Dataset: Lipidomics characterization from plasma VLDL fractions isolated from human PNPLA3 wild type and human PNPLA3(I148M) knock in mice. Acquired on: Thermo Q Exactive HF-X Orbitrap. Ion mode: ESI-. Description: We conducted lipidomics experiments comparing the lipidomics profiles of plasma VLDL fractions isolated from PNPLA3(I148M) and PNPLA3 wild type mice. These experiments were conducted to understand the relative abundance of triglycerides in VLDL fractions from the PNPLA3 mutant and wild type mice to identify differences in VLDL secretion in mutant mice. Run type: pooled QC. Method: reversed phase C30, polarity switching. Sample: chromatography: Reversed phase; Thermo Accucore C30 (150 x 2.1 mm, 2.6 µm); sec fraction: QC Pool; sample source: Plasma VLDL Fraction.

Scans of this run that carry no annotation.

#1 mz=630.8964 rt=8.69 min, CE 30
mz,Abundance
76.9561,45
100.9323,45
115.9195,79
158.9745,100
172.8388,48
262.2842,50
400.1654,47
612.0270,53
615.1694,52

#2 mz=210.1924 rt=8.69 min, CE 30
mz,Abundance
56.9617,41
64.9323,31
75.8924,30
112.9845,100
125.0174,40
133.8613,35
139.8566,35

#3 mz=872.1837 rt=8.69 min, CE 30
mz,Abundance
140.1285,23
166.9183,28
205.0243,24
214.7690,100
399.1529,26
464.3429,25
780.5336,27

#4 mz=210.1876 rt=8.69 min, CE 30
mz,Abundance
54.0304,54
63.0318,53
76.0637,59
76.9620,74
78.9971,61
112.9844,100
136.9348,60
154.0566,62
178.9108,85

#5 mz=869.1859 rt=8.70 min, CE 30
mz,Abundance
75.0446,60
92.0260,58
147.8655,57
180.8941,58
427.2488,69
473.7881,58
481.3285,60
583.6916,59
701.0054,100
858.4151,62

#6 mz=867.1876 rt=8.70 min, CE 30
mz,Abundance
88.9779,82
129.1183,92
167.0958,97
503.7744,96
519.8950,100
566.7383,99

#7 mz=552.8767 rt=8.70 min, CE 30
mz,Abundance
52.9966,69
120.1327,76
162.0219,73
180.2096,74
249.0138,74
407.0910,100

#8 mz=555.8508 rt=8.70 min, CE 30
mz,Abundance
61.9873,100
128.8865,34
171.1710,32
198.2117,37
258.2871,33
343.9816,31
538.3103,37

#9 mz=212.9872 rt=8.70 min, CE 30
mz,Abundance
58.0116,7
71.0575,8
112.9847,11
118.9232,38
128.0091,100
168.9886,82

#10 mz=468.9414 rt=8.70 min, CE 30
mz,Abundance
96.0808,11
190.0815,9
211.0802,100
211.0927,18
297.6821,10
324.3502,11
338.4117,11
345.4219,10
410.8647,10
459.1925,10

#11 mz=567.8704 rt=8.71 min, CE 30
mz,Abundance
61.9873,30
71.9564,13
90.8657,16
96.8532,12
111.1244,17
192.0636,15
208.0369,14
210.2583,100
489.7396,15
556.8638,15

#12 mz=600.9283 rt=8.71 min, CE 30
mz,Abundance
64.0856,31
68.0759,27
96.9020,36
164.1419,28
210.2278,29
210.2482,100
423.5196,29
